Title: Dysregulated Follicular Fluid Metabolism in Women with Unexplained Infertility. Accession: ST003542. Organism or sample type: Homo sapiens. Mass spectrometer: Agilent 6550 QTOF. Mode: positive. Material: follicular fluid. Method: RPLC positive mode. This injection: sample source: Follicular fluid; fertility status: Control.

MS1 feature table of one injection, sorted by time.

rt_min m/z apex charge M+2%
7.33 379.707 2.8e5 2 -
7.33 382.184 1.1e5 2 -
7.33 757.353 8.1e4 1 14
7.33 379.176 7.8e4 - -
7.33 750.439 6.1e4 1 10
7.33 673.332 5.1e4 1 -
7.33 382.729 4.0e4 - -
7.38 652.405 4.4e6 1 7
7.38 635.379 4.8e5 - -
7.38 680.436 3.9e5 1 6
7.38 318.193 1.9e5 2 -
7.38 326.705 1.4e5 2 -
7.38 329.183 9.4e4 2 -
7.38 335.218 6.3e4 2 -
7.38 337.696 4.5e4 - -
7.43 930.539 3.4e5 1 12
7.43 935.493 1.6e5 1 11
7.43 465.772 7.0e4 2 -
7.43 457.258 6.8e4 2 -
7.43 428.310 5.2e4 1 10
7.43 634.393 4.9e4 - -
7.43 474.287 4.2e4 2 -
7.47 512.327 6.2e4 1 8
7.47 472.297 4.5e4 - -
7.51 780.452 5.5e6 1 9
7.51 785.407 1.4e6 1 9
7.51 390.729 1.2e6 2 -
7.51 382.216 7.4e5 2 -
7.51 399.243 6.4e5 2 -
7.51 808.482 5.9e5 1 10
7.51 763.425 5.0e5 - -
7.51 393.207 3.7e5 2 -
7.51 401.720 3.7e5 2 -
7.51 404.197 1.1e5 2 -
7.51 401.189 9.7e4 - -
7.51 801.378 5.5e4 1 -
7.51 794.465 4.9e4 1 -
7.56 696.431 3.3e6 1 7
7.56 701.387 6.7e5 1 7
7.56 724.461 3.1e5 1 7
7.56 679.405 3.1e5 1 -
7.56 348.719 2.9e5 2 -
7.56 340.205 2.5e5 2 -
7.56 414.295 1.7e5 - -
7.56 357.233 1.2e5 2 -
7.56 351.196 1.1e5 2 -
7.56 359.709 8.3e4 - -
7.56 404.742 7.7e4 - -
7.61 974.565 5.4e5 1 14
7.61 979.519 2.1e5 1 12
7.61 487.785 1.6e5 2 -
7.61 479.271 1.3e5 2 -
7.61 496.299 1.1e5 2 -
7.61 585.263 7.4e4 1 8
7.61 498.775 7.0e4 1 -
7.61 490.263 6.1e4 2 -
7.65 609.276 1.1e6 1 6
7.65 462.294 5.4e4 1 -
7.69 824.477 3.8e6 1 10
7.69 412.742 1.2e6 2 -
7.69 829.433 8.8e5 1 10
7.69 421.255 7.1e5 2 -
7.69 404.229 5.7e5 2 -
7.69 852.507 4.3e5 1 10
7.69 423.732 4.0e5 2 -
7.69 415.219 3.5e5 2 -
7.69 807.450 2.6e5 - -
7.69 426.210 9.2e4 2 -
7.69 426.756 9.1e4 - -
7.69 423.202 8.6e4 - -
7.69 133.085 4.6e4 - -
7.73 740.457 2.1e6 1 8
7.73 745.412 4.4e5 1 7
7.73 370.731 3.2e5 2 -
7.73 362.218 2.0e5 2 -
7.73 768.486 1.8e5 1 8
7.73 723.430 1.5e5 - -
7.73 379.244 1.5e5 2 -
7.73 435.269 1.3e5 2 -
7.73 373.209 9.9e4 2 -
7.73 381.722 8.3e4 - -
7.78 509.798 3.2e5 2 -
7.78 518.312 2.6e5 2 -
7.78 501.286 2.1e5 2 -
7.78 520.788 1.5e5 2 -
7.78 512.276 1.0e5 2 -
7.78 370.290 4.2e4 1 -
7.82 302.301 1.4e5 1 -
7.86 868.503 2.3e6 1 12
7.86 434.755 9.2e5 2 -
7.86 443.268 5.9e5 2 -
7.86 873.458 5.1e5 1 11
7.86 426.241 3.9e5 2 -
7.86 445.745 3.2e5 2 -
7.86 896.533 2.5e5 1 11
7.86 437.232 2.2e5 2 -
7.86 851.475 1.1e5 - -
7.86 448.768 7.2e4 1 13
7.86 445.215 6.2e4 - -
7.91 784.483 1.1e6 1 9
7.91 531.812 4.9e5 2 -
7.91 540.325 4.4e5 2 -
7.91 523.298 2.8e5 2 -
7.91 392.744 2.5e5 2 -
7.91 789.437 2.5e5 1 8
7.91 542.802 2.4e5 2 -
7.91 534.290 1.4e5 2 -
7.91 401.259 1.4e5 2 -
7.91 457.281 1.2e5 2 -
7.91 384.231 1.1e5 2 -
7.91 812.511 1.0e5 1 -
7.91 403.734 6.8e4 - -
7.91 395.221 5.8e4 2 -
7.91 767.456 5.7e4 - -
7.91 542.272 4.3e4 - -
7.99 357.275 1.8e6 1 3
7.99 415.277 4.1e5 1 4
7.99 785.584 2.8e5 1 11
7.99 339.264 8.8e4 1 6
7.99 410.321 7.8e4 1 -
7.99 807.564 7.6e4 1 15
8.03 912.529 1.3e6 1 13
8.03 562.338 7.5e5 2 -
8.03 553.825 7.0e5 2 -
8.03 456.768 5.7e5 2 -
8.03 465.281 4.7e5 2 -
8.03 564.815 3.7e5 2 -
8.03 545.311 3.5e5 2 -
8.03 917.484 3.2e5 1 10
8.03 448.254 2.1e5 2 -
8.03 467.758 2.0e5 - -
8.03 556.302 1.7e5 2 -
8.03 940.558 1.4e5 1 12
8.03 459.246 1.1e5 2 -
8.03 564.285 5.3e4 - -
8.03 470.780 4.9e4 - -
8.03 479.795 4.8e4 2 -
8.03 895.500 4.1e4 - -
8.08 828.509 5.6e5 1 10
8.08 414.757 1.6e5 - -
8.08 833.462 1.3e5 1 9
8.08 423.270 1.0e5 2 -
8.08 406.245 6.7e4 - -
8.08 856.536 4.7e4 1 -
8.08 425.747 4.6e4 - -
8.13 468.304 8.4e5 1 5
8.17 584.351 1.1e6 2 -
8.17 575.838 8.8e5 2 -
8.17 586.829 5.3e5 2 -
8.17 567.323 4.2e5 2 -
8.17 578.315 2.0e5 2 -
8.17 470.266 1.0e5 - -
8.17 490.280 8.7e4 1 -
8.17 586.298 5.9e4 - -
8.21 956.555 6.3e5 1 14
8.21 487.294 3.4e5 2 -
8.21 478.780 3.3e5 2 -
8.21 872.533 2.9e5 1 10
8.21 961.509 1.4e5 1 12
8.21 489.771 1.4e5 1 -
8.21 436.770 1.0e5 2 -
8.21 445.285 9.5e4 2 -
8.21 444.326 8.3e4 1 7
8.21 449.280 8.0e4 1 12
8.21 481.257 6.9e4 2 -
8.21 984.583 6.7e4 1 13
8.21 877.487 5.8e4 1 -
8.21 427.299 4.2e4 - -
8.25 472.356 8.3e4 1 -
8.30 606.364 1.5e6 2 -
8.30 597.851 1.0e6 2 -
8.30 494.319 8.0e5 1 -
8.30 608.842 6.6e5 2 -
8.30 589.337 4.1e5 2 -
8.30 600.328 2.0e5 2 -
8.30 608.311 6.1e4 - -
8.30 613.369 4.5e4 2 -
8.35 488.353 2.9e5 1 5
8.35 509.306 2.0e5 2 -
8.35 493.307 1.7e5 - -
8.35 500.793 1.5e5 - -
8.35 516.382 1.4e5 1 8
8.35 916.558 1.1e5 1 11
8.35 471.325 7.8e4 - -
8.35 511.783 7.6e4 2 -
8.35 523.324 5.2e4 1 -
8.35 467.295 4.7e4 2 -
8.35 458.782 4.6e4 2 -
8.35 492.281 4.2e4 - -
8.39 611.350 3.3e5 2 -
8.39 482.318 1.2e5 1 5
8.39 515.351 8.5e4 - -
8.39 478.287 6.8e4 - -
8.39 630.324 4.2e4 - -
8.39 502.288 3.8e4 - -
8.43 628.377 1.6e6 2 -
8.43 619.864 8.8e5 2 -
8.43 630.855 6.0e5 2 -
8.43 532.379 6.0e5 1 6
8.43 622.341 1.7e5 2 -
